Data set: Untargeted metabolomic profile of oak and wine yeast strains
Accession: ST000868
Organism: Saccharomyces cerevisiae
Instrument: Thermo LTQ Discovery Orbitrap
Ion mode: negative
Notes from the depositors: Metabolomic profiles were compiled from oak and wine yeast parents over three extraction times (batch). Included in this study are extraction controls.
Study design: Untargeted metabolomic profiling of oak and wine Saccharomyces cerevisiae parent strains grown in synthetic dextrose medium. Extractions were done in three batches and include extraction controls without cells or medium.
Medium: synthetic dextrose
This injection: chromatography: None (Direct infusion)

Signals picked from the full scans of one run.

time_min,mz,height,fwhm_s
0.05,655.944,3.9e5,3
0.06,655.833,2.6e5,4
0.06,655.639,2.3e5,2
0.06,163.930,1.1e5,3
0.06,655.401,8.2e4,2
0.06,163.992,8.6e4,3
0.06,655.557,7.8e4,4
0.07,485.923,4.9e4,3
0.08,96.960,8.3e6,3
0.08,656.500,1.4e5,2
0.08,357.004,3.1e4,3
0.09,656.155,3.5e5,5
0.09,314.864,1.6e5,2
0.09,164.090,6.2e4,7
0.10,655.962,3.5e5,2
0.10,164.057,6.7e4,3
0.10,699.730,4.5e4,3
0.10,216.897,4.3e4,4
0.10,164.084,9.5e4,4
0.10,656.656,9.2e4,2
0.10,72.920,7.2e4,6
0.11,655.878,2.7e5,6
0.12,326.560,2.3e5,6
0.12,98.965,9.1e4,8
0.12,164.087,7.5e4,2
0.12,271.228,7.5e4,8
0.13,655.715,3.4e5,2
0.13,164.045,8.0e4,5
0.13,655.386,7.4e4,6
0.13,81.953,5.2e4,4
0.13,332.846,3.4e4,8
0.14,89.025,4.5e5,14
0.14,656.206,3.5e5,4
0.14,656.295,2.4e5,2
0.14,91.040,1.6e5,7
0.14,466.773,1.4e5,6
0.14,171.139,1.1e5,7
0.14,164.010,8.2e4,7
0.14,299.259,7.1e4,8
0.14,656.586,7.0e4,5
0.14,72.892,6.8e4,11
0.14,164.072,6.7e4,4
0.14,72.895,5.4e4,9
0.14,311.168,5.0e4,10
0.14,218.905,4.2e4,7
0.14,79.958,1.3e6,7
0.14,227.201,8.3e5,8
0.14,98.956,5.6e5,8
0.14,216.909,4.3e5,8
0.14,656.252,3.3e5,6
0.14,330.850,3.2e5,6
0.14,656.370,2.8e5,5
0.14,370.803,1.1e5,8
0.14,199.170,7.3e4,9
0.14,292.895,5.0e4,3
0.14,428.818,4.4e4,5
0.14,287.222,2.8e4,6
0.15,194.927,2.3e6,6
0.15,352.833,1.4e5,7
0.15,164.032,9.7e4,3
0.15,163.967,8.0e4,13
0.15,163.960,6.9e4,3
0.15,72.901,5.9e4,4
0.15,325.184,4.7e4,7
0.15,163.866,2.4e4,5
0.16,96.960,1.1e7,7
0.16,368.806,5.1e5,7
0.16,656.190,3.4e5,7
0.16,196.923,2.0e5,7
0.16,504.729,1.2e5,7
0.16,87.009,7.6e4,17
0.16,488.754,7.2e4,7
0.16,164.021,6.7e4,6
0.16,130.088,3.5e4,9
0.16,195.927,3.3e4,5
0.17,326.550,1.0e5,4
0.17,253.217,8.8e4,7
0.17,131.083,7.8e4,16
0.17,196.932,4.1e4,4
0.18,655.554,2.5e5,2
0.18,281.248,1.1e5,9
0.18,163.950,1.0e5,4
0.18,163.895,8.3e4,2
0.18,72.868,8.3e4,4
0.18,163.943,8.0e4,3
0.18,655.119,6.6e4,5
0.18,654.936,4.6e4,4
0.18,180.060,3.9e4,3
0.18,163.881,3.3e4,5
0.18,232.883,2.7e6,9
0.18,194.937,6.6e5,6
0.18,101.025,4.3e5,9
0.18,655.623,3.4e5,2
0.18,655.732,3.3e5,5
0.18,655.793,3.2e5,4
0.18,71.014,2.6e5,12
0.18,655.652,2.6e5,4
0.18,59.014,1.7e5,10
0.18,234.878,1.5e5,7
0.18,234.883,9.8e4,9
0.18,97.960,8.2e4,9
0.18,102.056,7.6e4,11
0.18,72.870,7.0e4,7
0.18,163.957,6.3e4,3
0.18,163.909,5.6e4,6
0.18,280.985,5.4e4,5
0.18,72.864,5.3e4,10
0.18,233.883,4.6e4,8
0.18,655.304,4.4e4,6
0.18,149.046,3.0e4,7
0.19,655.854,4.2e5,5
0.19,314.979,2.3e5,10
0.19,495.042,2.0e5,11
0.19,655.759,2.0e5,7
0.19,119.035,1.4e5,12
0.19,655.665,1.4e5,4
0.19,224.947,1.3e5,9
0.19,163.963,1.1e5,2
0.19,163.954,1.0e5,2
0.19,655.348,6.9e4,5
0.19,406.762,6.4e4,6
0.19,272.055,5.9e4,4
0.19,485.913,4.6e4,4
0.19,699.714,3.9e4,4
0.19,306.077,3.6e4,8
0.19,81.641,3.5e4,14
0.19,782.595,2.4e4,3
0.20,72.872,7.2e4,9
0.20,163.976,7.1e4,14
0.20,163.972,6.4e4,8
0.20,72.884,5.8e4,5
0.20,72.859,5.0e4,2
0.21,277.023,5.2e5,6
0.21,78.959,1.6e5,13
0.21,270.839,1.3e5,8
0.21,206.937,1.1e5,11
0.21,254.958,1.1e5,11
0.21,72.881,8.5e4,5
0.21,163.982,6.1e4,3
0.21,131.035,5.3e4,12
0.21,254.865,4.6e4,3
0.21,118.942,2.7e4,2
0.22,96.960,9.2e6,5
0.22,232.892,3.1e5,8
0.22,326.580,2.0e5,4
0.22,450.902,1.9e5,8
0.22,164.040,1.1e5,10
0.22,174.088,8.2e4,15
0.22,308.795,5.7e4,8
0.22,164.127,5.4e4,5
0.22,72.951,4.2e4,2
0.22,72.928,4.0e4,5
0.22,164.119,4.0e4,4
0.22,72.945,3.9e4,6
0.22,72.919,3.6e4,5
0.22,72.937,3.6e4,4
0.22,87.299,3.0e4,6
0.23,277.033,4.2e5,7
0.23,656.506,3.0e5,3
0.23,656.888,1.5e5,3
0.23,164.138,7.6e4,3
0.23,164.107,6.9e4,2
0.23,232.902,4.7e4,12
0.23,72.948,3.3e4,3
0.23,434.928,3.2e4,3
0.23,88.041,3.0e4,4
0.23,72.942,2.9e4,4
0.24,146.046,2.2e5,10
0.24,326.557,1.4e5,3
0.24,351.221,5.6e4,11
0.24,216.919,5.0e4,12
0.25,655.719,4.1e5,3
0.25,655.938,2.7e5,4
0.25,72.861,6.6e4,8
0.25,72.866,5.4e4,19
0.25,199.001,2.9e4,6
0.26,656.237,3.2e5,6
0.26,164.049,9.9e4,4
0.26,352.935,8.0e4,8
0.26,164.072,7.3e4,4
0.26,326.600,6.1e4,5
0.26,72.921,4.9e4,5
0.26,72.940,4.3e4,5
0.26,72.932,4.2e4,4
0.26,259.022,3.5e4,3
0.26,179.056,5.7e5,15
0.26,359.119,3.5e5,7
0.26,145.062,2.8e5,15
0.26,134.916,2.0e5,13
0.26,326.572,1.4e5,2
0.26,143.035,1.0e5,18
0.26,168.991,9.2e4,9
0.26,325.125,7.9e4,5
0.26,314.988,7.8e4,6
0.26,164.098,6.6e4,2
0.26,397.074,5.9e4,8
0.26,72.904,5.9e4,4
0.26,395.247,5.3e4,3
0.26,532.997,4.7e4,4
0.26,232.929,4.1e4,6
0.26,326.610,3.4e4,5
0.27,656.433,2.8e5,2
0.27,164.081,1.3e5,6
0.27,72.928,1.1e5,1
0.27,164.093,1.0e5,2
0.27,217.012,9.3e4,7
0.27,72.926,7.1e4,5
0.27,72.933,6.8e4,3
0.27,72.907,6.4e4,12
0.27,184.002,5.8e4,10
0.27,254.967,4.3e4,5
0.27,334.925,3.6e4,3
0.27,419.508,3.4e4,6
0.27,224.957,3.1e4,6
0.27,406.772,2.8e4,4
0.27,292.924,2.3e4,4
0.28,656.159,3.1e5,3
0.28,72.897,4.9e4,5
0.28,357.005,3.3e4,2
0.29,366.108,7.8e4,7
0.29,272.838,5.0e4,11
0.30,655.778,3.1e5,3
0.30,326.560,2.3e5,4
0.30,156.991,1.1e5,10
0.30,194.947,8.8e4,9
0.30,244.893,5.6e4,4
0.30,679.556,5.4e4,3
0.30,307.084,4.8e4,6
0.30,270.849,4.2e4,10
0.30,180.060,4.0e4,4
0.30,170.970,3.4e4,3
0.30,157.123,3.2e4,2
0.30,655.950,3.8e5,4
0.30,367.105,3.6e5,8
0.30,158.970,7.5e4,9
0.30,72.856,6.1e4,5
0.30,163.982,5.7e4,4
0.30,485.923,5.4e4,5
0.30,83.014,4.5e4,20
0.30,190.882,4.5e4,7
0.30,236.056,4.4e4,9
0.31,656.011,2.5e5,4
0.31,326.566,2.1e5,5
0.31,163.936,8.4e4,8
0.31,655.404,6.2e4,3
0.31,163.928,5.5e4,7
0.31,679.527,5.3e4,6
0.31,72.866,4.0e4,5
0.31,247.063,3.5e4,5
0.32,656.050,3.9e5,6
0.32,163.989,8.2e4,9
0.32,116.960,6.7e4,14
0.32,173.105,3.0e4,7
0.33,656.410,3.9e5,4
0.33,656.257,3.5e5,3
0.33,164.072,8.9e4,2
0.33,72.914,5.9e4,8
0.33,164.104,4.1e4,3
0.33,234.872,3.2e4,7
0.34,72.922,9.8e4,2
0.34,164.123,9.6e4,7
0.34,164.128,5.5e4,2
0.34,196.427,3.7e4,3
0.34,73.030,3.2e4,22
0.35,656.190,3.5e5,4
0.35,656.101,2.8e5,2
0.35,164.060,9.0e4,4
0.35,164.064,8.7e4,2
0.35,195.652,7.2e4,3
0.35,72.933,6.1e4,3
0.35,72.935,6.0e4,7
0.35,656.041,3.3e5,2
0.35,236.861,2.7e5,10
0.35,157.064,1.9e5,12
0.35,115.017,1.2e5,14
0.35,164.032,1.1e5,14
0.35,164.003,9.4e4,3
0.35,272.828,7.9e4,6
0.35,655.737,7.2e4,4
0.35,164.028,7.1e4,7
0.35,320.844,5.0e4,5
0.35,234.882,3.5e4,6
0.35,190.892,3.3e4,9
0.35,141.090,2.9e4,6
0.36,164.067,8.7e4,8
0.36,164.018,6.5e4,6
0.36,196.962,6.2e4,11
0.37,164.156,9.4e4,6
0.37,164.162,9.4e4,4
0.37,164.146,8.9e4,5
0.37,336.817,7.8e4,8
0.37,72.959,6.4e4,5
0.37,276.853,3.0e4,5
0.38,655.974,3.8e5,5
0.38,655.721,2.7e5,2
0.38,655.991,2.5e5,5
0.38,655.692,2.3e5,4
0.38,655.627,1.8e5,3
0.38,163.955,8.5e4,3
0.38,72.881,6.7e4,7
0.38,292.827,4.3e4,8
0.39,655.951,4.1e5,2
0.39,655.852,3.7e5,2
0.39,163.996,1.1e5,12
0.39,163.979,7.3e4,4
0.39,72.870,6.5e4,3
0.39,163.970,5.5e4,4
0.39,72.875,5.3e4,4
0.39,72.896,5.0e4,11
0.39,72.860,4.9e4,6
0.39,163.931,4.8e4,3
0.39,72.867,3.7e4,7
0.39,656.129,3.3e5,4
0.39,326.571,2.1e5,4
0.39,164.045,8.7e4,2
0.39,679.535,5.5e4,5
0.39,293.179,5.0e4,15
0.39,485.916,4.5e4,3
0.39,81.643,2.7e4,4
0.39,93.035,2.5e4,5
0.40,656.019,2.8e5,4
0.40,655.654,1.2e5,3
0.40,164.013,1.1e5,3
0.40,72.897,6.4e4,6
0.40,163.962,5.9e4,5
0.40,327.301,3.5e4,3
0.41,72.940,6.1e4,7
0.41,164.151,5.3e4,3
0.41,157.123,4.0e4,7
0.41,196.376,2.7e4,5
0.42,159.007,1.5e5,11
0.42,220.887,1.4e5,6
0.42,198.905,1.3e5,11
0.42,164.085,1.3e5,6
0.42,160.949,9.1e4,4
0.42,72.924,8.9e4,3
0.42,238.859,6.3e4,12
0.42,154.916,5.1e4,12
0.42,72.946,4.3e4,7
0.43,72.929,6.5e4,6
0.43,337.205,2.7e4,2
0.43,656.303,5.0e5,4
0.43,326.595,1.8e5,2
0.43,656.759,1.4e5,3
0.43,164.051,1.4e5,2
0.43,164.076,1.1e5,3
0.43,164.073,9.1e4,6
0.43,72.923,8.1e4,8
0.43,164.090,7.5e4,5
0.43,164.116,7.5e4,8
0.44,656.736,1.5e5,4
0.44,679.504,5.1e4,4
0.44,72.948,4.4e4,2
0.44,280.932,3.5e4,3
0.44,87.300,2.9e4,12
0.45,656.591,3.3e5,3
0.45,164.132,1.1e5,7
0.45,164.168,6.7e4,5
0.45,72.944,6.1e4,7
0.45,164.181,5.2e4,9
0.45,182.931,3.7e4,4
0.46,655.824,3.5e5,4
0.46,655.963,1.9e5,6
0.46,163.991,9.1e4,3
0.46,72.875,6.7e4,4
0.47,655.865,3.7e5,5
0.47,655.898,2.4e5,3
0.47,163.974,9.7e4,8
0.47,72.879,8.5e4,2
0.47,164.004,7.0e4,4
0.47,195.645,6.3e4,3
0.47,72.886,4.8e4,12
0.47,485.920,4.3e4,3
0.47,198.986,3.9e4,4
0.47,656.252,4.0e5,3
0.47,656.106,3.0e5,3
0.47,656.146,2.0e5,3
0.47,656.769,8.9e4,7
0.47,655.529,3.1e4,4
0.48,326.606,2.1e5,2
0.48,72.932,7.4e4,2
0.48,72.941,7.0e4,21
0.48,164.065,5.7e4,3
0.48,78.959,4.5e4,7
0.48,137.027,4.3e4,5
0.49,656.201,4.0e5,3
0.49,164.118,5.4e4,8
0.49,327.301,3.4e4,3
0.50,656.506,3.5e5,2
0.51,656.918,1.8e5,4
0.51,164.136,1.2e5,4
0.51,164.127,8.9e4,8
0.51,164.161,7.7e4,5
0.51,72.962,6.7e4,3
0.51,72.947,6.7e4,4
0.51,164.205,4.6e4,4
0.51,656.668,2.5e5,3
0.51,656.900,1.9e5,2
0.51,656.794,1.8e5,3
0.51,656.976,1.3e5,3
